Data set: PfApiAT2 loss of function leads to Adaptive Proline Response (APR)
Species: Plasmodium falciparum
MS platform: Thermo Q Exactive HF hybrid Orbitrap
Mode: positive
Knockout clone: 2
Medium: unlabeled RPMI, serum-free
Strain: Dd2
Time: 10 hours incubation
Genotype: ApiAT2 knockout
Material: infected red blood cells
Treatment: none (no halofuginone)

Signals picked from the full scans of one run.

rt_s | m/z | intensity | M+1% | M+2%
115 | 254.102 | 2.7e5 | - | -
115 | 535.346 | 2.5e5 | - | -
116 | 536.503 | 1.4e6 | 34 | -
116 | 518.493 | 1.4e6 | 38 | -
116 | 560.500 | 1.2e6 | 39 | -
116 | 146.060 | 5.7e5 | - | -
116 | 633.230 | 5.0e5 | - | -
116 | 506.493 | 3.6e5 | 44 | -
116 | 389.170 | 3.4e5 | - | -
116 | 500.179 | 3.1e5 | 32 | -
116 | 368.388 | 2.8e5 | - | -
116 | 267.112 | 6.5e5 | 23 | -
116 | 540.535 | 5.4e5 | 46 | -
116 | 289.273 | 2.9e5 | - | -
116 | 703.706 | 4.8e5 | - | -
116 | 357.143 | 4.0e5 | - | -
116 | 524.503 | 3.5e5 | 38 | -
116 | 274.164 | 2.5e5 | - | -
116 | 275.257 | 8.3e5 | 22 | -
117 | 492.477 | 8.8e5 | 36 | -
117 | 510.488 | 6.6e5 | 37 | -
117 | 340.356 | 2.3e6 | 28 | 4
117 | 489.234 | 5.5e5 | 30 | -
117 | 752.658 | 2.7e5 | - | -
117 | 272.221 | 5.9e5 | - | -
117 | 136.021 | 3.5e5 | - | -
117 | 376.296 | 3.1e5 | - | -
117 | 424.282 | 2.5e5 | - | -
117 | 321.315 | 2.1e6 | 25 | -
117 | 299.138 | 1.4e6 | 17 | -
117 | 254.211 | 1.4e6 | - | -
117 | 84.584 | 6.0e5 | - | -
117 | 75.074 | 5.7e5 | - | -
117 | 339.323 | 3.7e5 | - | -
117 | 212.172 | 3.5e5 | - | -
117 | 370.295 | 3.0e5 | - | -
117 | 75.185 | 2.6e5 | - | -
118 | 245.174 | 1.4e6 | 17 | -
118 | 181.158 | 1.2e6 | 15 | -
118 | 175.148 | 1.1e6 | 12 | -
118 | 409.174 | 9.8e5 | 19 | -
118 | 170.154 | 5.8e5 | - | -
118 | 242.175 | 5.1e5 | - | -
118 | 81.070 | 4.4e5 | - | -
118 | 724.526 | 3.1e5 | 57 | -
118 | 229.179 | 2.9e5 | - | -
118 | 290.159 | 2.6e5 | - | -
118 | 193.159 | 2.2e6 | 17 | -
118 | 163.148 | 1.3e6 | 15 | -
118 | 250.177 | 1.0e6 | 12 | -
118 | 256.227 | 8.8e5 | 26 | -
118 | 221.175 | 7.0e5 | - | -
118 | 224.164 | 4.3e5 | - | -
118 | 236.162 | 4.0e5 | - | -
118 | 723.659 | 3.6e5 | 66 | -
118 | 362.302 | 3.2e5 | - | -
118 | 131.085 | 3.0e5 | - | -
118 | 173.132 | 2.5e6 | 14 | -
118 | 211.169 | 2.5e6 | - | -
118 | 266.172 | 5.0e5 | - | -
118 | 673.659 | 4.8e5 | 54 | -
118 | 149.132 | 4.5e5 | - | -
118 | 114.092 | 4.5e5 | - | -
118 | 147.117 | 3.9e5 | - | -
118 | 237.184 | 3.8e5 | - | -
118 | 522.223 | 2.7e5 | - | -
118 | 771.644 | 2.6e5 | - | -
119 | 337.329 | 1.4e6 | - | -
119 | 120.056 | 1.0e6 | - | -
119 | 227.164 | 8.2e5 | 17 | -
119 | 319.298 | 4.1e5 | - | -
119 | 238.216 | 4.0e5 | - | -
119 | 128.107 | 3.3e5 | - | -
119 | 217.107 | 2.8e5 | - | -
119 | 340.320 | 2.7e5 | - | -
119 | 324.325 | 2.6e5 | - | -
119 | 266.211 | 5.0e5 | - | -
119 | 356.279 | 3.3e5 | - | -
119 | 247.226 | 3.0e5 | - | -
119 | 431.384 | 6.5e5 | - | -
119 | 387.180 | 5.6e5 | - | -
119 | 647.643 | 4.6e5 | 43 | -
119 | 269.174 | 3.1e5 | - | -
119 | 333.263 | 2.4e5 | - | -
119 | 312.325 | 8.4e5 | 24 | -
119 | 542.249 | 7.6e5 | 29 | -
119 | 367.335 | 7.2e5 | 29 | -
119 | 325.118 | 6.3e5 | - | -
119 | 235.169 | 3.6e5 | - | -
119 | 600.467 | 2.8e5 | 53 | -
120 | 478.197 | 1.8e6 | 31 | -
120 | 192.138 | 7.6e5 | 12 | -
120 | 331.165 | 5.0e5 | 29 | -
120 | 614.331 | 2.6e5 | - | -
120 | 216.159 | 2.4e5 | - | -
120 | 198.149 | 4.1e5 | - | -
120 | 271.107 | 3.3e5 | - | -
120 | 282.279 | 1.9e6 | 20 | -
120 | 336.201 | 2.4e5 | - | -
121 | 376.318 | 7.4e5 | - | -
121 | 364.341 | 7.0e5 | 25 | -
121 | 347.315 | 5.7e5 | 22 | -
121 | 333.299 | 1.0e6 | - | -
121 | 217.158 | 2.7e5 | - | -
121 | 280.263 | 1.9e6 | 18 | -
121 | 359.159 | 3.8e5 | - | -
121 | 100.076 | 3.0e5 | - | -
121 | 256.117 | 1.6e6 | 16 | -
121 | 224.091 | 1.4e6 | 12 | -
121 | 350.326 | 9.9e5 | 24 | -
121 | 374.302 | 8.5e5 | 21 | -
121 | 212.201 | 6.7e5 | 18 | -
121 | 329.149 | 6.5e5 | - | -
121 | 595.254 | 4.7e5 | 47 | -
121 | 532.355 | 2.9e5 | 47 | -
121 | 327.133 | 2.7e5 | - | -
121 | 496.244 | 2.6e5 | - | -
121 | 565.566 | 2.6e5 | 31 | -
121 | 395.363 | 2.6e5 | - | -
121 | 263.236 | 2.4e5 | - | -
122 | 152.070 | 6.5e5 | - | -
122 | 184.097 | 4.6e5 | - | -
122 | 283.153 | 3.5e5 | - | -
122 | 343.164 | 3.2e5 | - | -
122 | 287.139 | 3.1e5 | - | -
122 | 308.258 | 3.0e5 | - | -
122 | 194.154 | 2.5e5 | - | -
122 | 256.263 | 2.3e6 | 18 | -
122 | 249.206 | 1.0e6 | 13 | -
122 | 228.232 | 5.1e5 | - | -
122 | 278.247 | 4.3e5 | - | -
122 | 285.123 | 3.8e5 | - | -
122 | 599.249 | 3.4e5 | - | -
122 | 361.175 | 3.3e5 | - | -
122 | 225.196 | 3.0e5 | - | -
122 | 171.138 | 2.9e5 | - | -
122 | 343.128 | 2.8e5 | - | -
122 | 336.310 | 2.6e6 | 20 | -
122 | 169.086 | 7.2e5 | - | -
122 | 600.353 | 6.4e5 | 42 | -
122 | 627.244 | 6.2e5 | 45 | -
122 | 151.096 | 4.3e5 | - | -
122 | 113.060 | 3.9e5 | - | -
122 | 393.165 | 3.6e5 | - | -
122 | 537.535 | 3.2e5 | - | -
122 | 171.101 | 2.9e5 | - | -
122 | 188.128 | 2.8e5 | - | -
122 | 464.430 | 2.7e5 | - | -
122 | 173.153 | 2.6e5 | - | -
123 | 703.295 | 3.9e5 | 49 | -
123 | 403.149 | 3.8e5 | - | -
123 | 99.044 | 3.2e5 | - | -
123 | 414.320 | 3.1e5 | 33 | -
123 | 383.278 | 2.6e5 | - | -
123 | 307.247 | 1.2e6 | 13 | -
123 | 400.305 | 9.2e5 | 26 | -
123 | 291.252 | 7.6e5 | - | -
123 | 308.279 | 3.6e5 | - | -
123 | 365.289 | 3.5e5 | - | -
123 | 324.274 | 3.0e5 | - | -
123 | 631.275 | 2.2e6 | 36 | 9
123 | 123.081 | 1.7e6 | - | -
123 | 251.164 | 1.5e6 | - | -
123 | 291.216 | 1.4e6 | 17 | -
123 | 183.101 | 1.3e6 | - | -
123 | 166.086 | 1.1e6 | - | -
123 | 267.159 | 1.1e6 | - | -
123 | 394.352 | 1.0e6 | 20 | -
123 | 347.159 | 9.3e5 | - | -
123 | 370.331 | 8.6e5 | - | -
123 | 101.060 | 7.7e5 | - | -
123 | 200.201 | 7.4e5 | - | -
123 | 382.315 | 7.2e5 | - | -
123 | 673.285 | 6.5e5 | 40 | -
123 | 368.315 | 6.3e5 | - | -
123 | 137.096 | 5.8e5 | - | -
123 | 366.300 | 5.6e5 | - | -
123 | 371.123 | 5.5e5 | - | -
123 | 377.325 | 5.3e5 | - | -
123 | 233.174 | 5.2e5 | - | -
123 | 97.065 | 5.0e5 | - | -
123 | 408.368 | 4.8e5 | - | -
123 | 225.148 | 4.6e5 | - | -
123 | 139.075 | 4.6e5 | - | -
123 | 277.237 | 4.3e5 | - | -
123 | 348.289 | 4.2e5 | 39 | -
123 | 233.153 | 4.1e5 | - | -
123 | 139.111 | 4.1e5 | - | -
123 | 149.096 | 4.1e5 | - | -
123 | 480.176 | 4.0e5 | - | -
123 | 279.180 | 3.9e5 | - | -
123 | 354.248 | 3.6e5 | - | -
123 | 308.242 | 3.5e5 | - | -
123 | 351.216 | 3.3e5 | - | -
123 | 249.148 | 3.2e5 | - | -
123 | 223.133 | 3.1e5 | - | -
123 | 207.138 | 3.1e5 | - | -
123 | 389.133 | 3.1e5 | - | -
123 | 180.102 | 3.1e5 | - | -
123 | 223.169 | 2.9e5 | - | -
123 | 659.270 | 2.8e5 | - | -
123 | 367.211 | 2.7e5 | - | -
123 | 157.122 | 2.6e5 | - | -
123 | 308.294 | 2.6e5 | - | -
123 | 89.060 | 2.5e5 | - | -
123 | 127.112 | 2.5e5 | - | -
123 | 253.143 | 2.4e5 | - | -
123 | 689.280 | 2.4e5 | - | -
123 | 125.060 | 2.3e5 | - | -
123 | 391.341 | 2.3e5 | - | -
124 | 345.144 | 1.1e6 | 22 | -
124 | 613.264 | 9.0e5 | 39 | -
124 | 183.078 | 8.9e5 | - | -
124 | 250.177 | 7.9e5 | - | -
124 | 482.228 | 6.1e5 | 32 | -
124 | 115.076 | 6.1e5 | - | -
124 | 645.291 | 5.9e5 | 47 | -
124 | 340.247 | 5.4e5 | - | -
124 | 494.192 | 5.2e5 | - | -
124 | 496.208 | 5.1e5 | - | -
124 | 368.263 | 4.4e5 | - | -
124 | 165.091 | 4.4e5 | - | -
124 | 298.273 | 4.3e5 | - | -
124 | 558.244 | 4.1e5 | - | -
124 | 581.239 | 4.1e5 | - | -
124 | 335.221 | 4.1e5 | - | -
124 | 389.170 | 4.0e5 | - | -
124 | 419.351 | 3.8e5 | - | -
124 | 235.154 | 3.7e5 | - | -
124 | 450.202 | 3.6e5 | - | -
124 | 366.284 | 3.4e5 | - | -
124 | 179.106 | 3.3e5 | - | -
124 | 458.347 | 3.2e5 | - | -
124 | 283.144 | 3.1e5 | - | -
124 | 377.134 | 2.9e5 | - | -
124 | 201.112 | 2.7e5 | - | -
124 | 237.148 | 2.6e5 | - | -
124 | 437.373 | 2.5e5 | - | -
124 | 317.210 | 2.3e5 | - | -
124 | 198.076 | 1.3e6 | - | -
124 | 361.138 | 1.2e6 | 22 | -
124 | 232.190 | 1.0e6 | - | -
124 | 95.086 | 8.9e5 | - | -
124 | 178.086 | 6.4e5 | - | -
124 | 331.128 | 5.9e5 | - | -
124 | 215.164 | 5.4e5 | - | -
124 | 172.169 | 4.7e5 | - | -
124 | 258.206 | 4.3e5 | - | -
124 | 127.075 | 4.3e5 | - | -
124 | 85.065 | 4.1e5 | - | -
124 | 229.193 | 4.1e5 | - | -
124 | 440.358 | 4.1e5 | - | -
124 | 407.180 | 4.1e5 | - | -
124 | 794.409 | 4.0e5 | - | -
124 | 239.200 | 4.0e5 | - | -
124 | 184.169 | 3.8e5 | - | -
124 | 734.389 | 3.8e5 | 71 | -
124 | 227.127 | 3.6e5 | - | -
124 | 165.127 | 3.5e5 | - | -
124 | 97.101 | 3.2e5 | - | -
124 | 240.086 | 3.2e5 | - | -
124 | 540.233 | 3.0e5 | - | -
124 | 358.062 | 3.0e5 | - | -
124 | 471.378 | 2.7e5 | - | -
124 | 273.253 | 2.7e5 | - | -
124 | 464.181 | 2.6e5 | - | -
124 | 155.046 | 2.6e5 | - | -
124 | 310.237 | 2.4e5 | - | -
124 | 306.242 | 2.4e6 | - | -
124 | 300.289 | 2.3e6 | 23 | -
124 | 197.153 | 2.3e6 | 13 | -
124 | 601.519 | 2.0e6 | 42 | -
124 | 326.305 | 1.9e6 | 20 | -
124 | 163.133 | 1.9e6 | - | -
124 | 438.378 | 1.8e6 | 22 | -
124 | 179.143 | 1.8e6 | 13 | -
124 | 488.358 | 1.8e6 | 26 | -
124 | 200.164 | 1.7e6 | 13 | -
124 | 209.117 | 1.7e6 | 13 | -
124 | 444.331 | 1.7e6 | 21 | -
124 | 109.101 | 1.7e6 | - | -
124 | 147.931 | 1.7e6 | - | -
124 | 254.211 | 1.6e6 | 20 | -
124 | 149.930 | 1.6e6 | - | -
124 | 532.384 | 1.6e6 | 29 | -
124 | 212.164 | 1.5e6 | - | -
124 | 198.052 | 1.5e6 | - | -
124 | 377.170 | 1.5e6 | 16 | -
124 | 212.092 | 1.3e6 | - | -
124 | 482.405 | 1.3e6 | 29 | -
124 | 424.362 | 1.3e6 | 29 | -
124 | 155.106 | 1.3e6 | - | -
124 | 268.227 | 1.2e6 | 13 | -
124 | 161.132 | 1.2e6 | - | -
124 | 184.133 | 1.2e6 | - | -
124 | 167.106 | 1.2e6 | 11 | -
124 | 391.149 | 1.1e6 | 19 | -
124 | 190.957 | 1.1e6 | - | -
124 | 468.389 | 1.1e6 | 34 | -
124 | 380.336 | 1.1e6 | 18 | -
124 | 188.957 | 1.1e6 | - | -
124 | 375.154 | 1.0e6 | 19 | -
124 | 312.253 | 9.7e5 | - | -
124 | 353.047 | 9.3e5 | - | -
124 | 229.180 | 9.1e5 | - | -
124 | 172.133 | 8.8e5 | - | -
124 | 363.310 | 8.7e5 | - | -
124 | 350.305 | 8.7e5 | 23 | 24
124 | 198.149 | 8.6e5 | - | -
124 | 240.195 | 8.6e5 | - | -
124 | 293.195 | 8.4e5 | - | -
124 | 528.234 | 8.0e5 | 27 | -
124 | 151.148 | 7.9e5 | - | -
124 | 154.086 | 7.8e5 | - | -
124 | 767.373 | 7.6e5 | 34 | -
124 | 452.394 | 7.5e5 | 35 | -
124 | 313.118 | 7.3e5 | - | -
124 | 141.091 | 7.1e5 | - | -
124 | 133.101 | 7.0e5 | - | -
124 | 119.086 | 6.7e5 | - | -
124 | 153.091 | 6.6e5 | - | -
124 | 496.420 | 6.6e5 | 27 | -
124 | 512.415 | 6.5e5 | - | -
124 | 377.045 | 6.5e5 | - | -
124 | 169.122 | 6.5e5 | - | -
124 | 242.175 | 6.4e5 | - | -
124 | 186.149 | 6.4e5 | - | -
124 | 272.221 | 6.4e5 | - | -
124 | 111.081 | 6.3e5 | - | -
124 | 296.258 | 6.2e5 | - | -
124 | 324.289 | 6.1e5 | - | -
124 | 107.086 | 6.1e5 | - | -
124 | 151.112 | 6.0e5 | - | -
124 | 338.050 | 5.9e5 | - | -
124 | 526.431 | 5.7e5 | - | -
124 | 752.398 | 5.7e5 | 44 | -
124 | 372.346 | 5.7e5 | - | -
124 | 576.410 | 5.7e5 | - | -
124 | 147.117 | 5.6e5 | - | -
124 | 149.132 | 5.6e5 | - | -
124 | 230.102 | 5.5e5 | - | -
124 | 678.362 | 5.4e5 | 39 | -
124 | 109.065 | 5.3e5 | - | -
124 | 125.096 | 5.1e5 | - | -
124 | 317.112 | 5.1e5 | - | -
124 | 359.123 | 5.0e5 | - | -
124 | 129.091 | 5.0e5 | - | -
124 | 81.070 | 4.9e5 | - | -
124 | 294.242 | 4.8e5 | - | -
124 | 183.138 | 4.7e5 | - | -
124 | 493.258 | 4.7e5 | - | -
124 | 163.148 | 4.6e5 | - | -
124 | 258.097 | 4.5e5 | - | -
124 | 283.117 | 4.5e5 | - | -
124 | 135.117 | 4.3e5 | - | -
124 | 230.175 | 4.3e5 | - | -
124 | 540.446 | 4.1e5 | - | -
124 | 314.305 | 4.0e5 | - | -
124 | 373.138 | 3.7e5 | - | -
124 | 424.232 | 3.7e5 | - | -
124 | 353.214 | 3.6e5 | - | -
124 | 153.054 | 3.5e5 | - | -
124 | 502.373 | 3.5e5 | - | -
124 | 319.128 | 3.3e5 | - | -
124 | 245.138 | 3.2e5 | - | -
124 | 83.085 | 3.1e5 | - | -
124 | 282.205 | 3.1e5 | - | -
124 | 105.070 | 3.1e5 | - | -
124 | 182.081 | 3.1e5 | - | -
124 | 195.101 | 3.0e5 | - | -
124 | 348.163 | 2.9e5 | - | -
124 | 279.093 | 2.9e5 | - | -
124 | 401.159 | 2.8e5 | - | -
124 | 598.489 | 2.8e5 | - | -
124 | 351.237 | 2.8e5 | - | -
124 | 252.167 | 2.7e5 | - | -
124 | 194.081 | 2.7e5 | - | -
124 | 283.107 | 2.7e5 | - | -
124 | 546.400 | 2.7e5 | - | -
124 | 335.279 | 2.5e5 | - | -
124 | 142.122 | 2.5e5 | - | -
124 | 185.117 | 2.5e5 | - | -
124 | 276.195 | 2.5e5 | - | -
124 | 221.190 | 2.5e5 | - | -
124 | 295.190 | 2.4e5 | - | -
124 | 570.457 | 2.4e5 | - | -
124 | 599.503 | 1.1e6 | 43 | -
124 | 118.065 | 1.1e6 | - | -
124 | 385.346 | 8.0e5 | 31 | -
124 | 401.341 | 7.3e5 | 32 | -
124 | 227.211 | 6.0e5 | - | -
124 | 575.503 | 5.4e5 | 39 | -
124 | 597.487 | 3.4e5 | - | -
124 | 210.185 | 2.8e5 | - | -
124 | 165.164 | 2.5e5 | - | -
124 | 360.060 | 2.5e5 | - | -
125 | 397.382 | 1.3e6 | 25 | -
125 | 700.570 | 7.1e5 | 38 | -
125 | 625.518 | 6.3e5 | 51 | -
125 | 135.080 | 4.5e5 | - | -
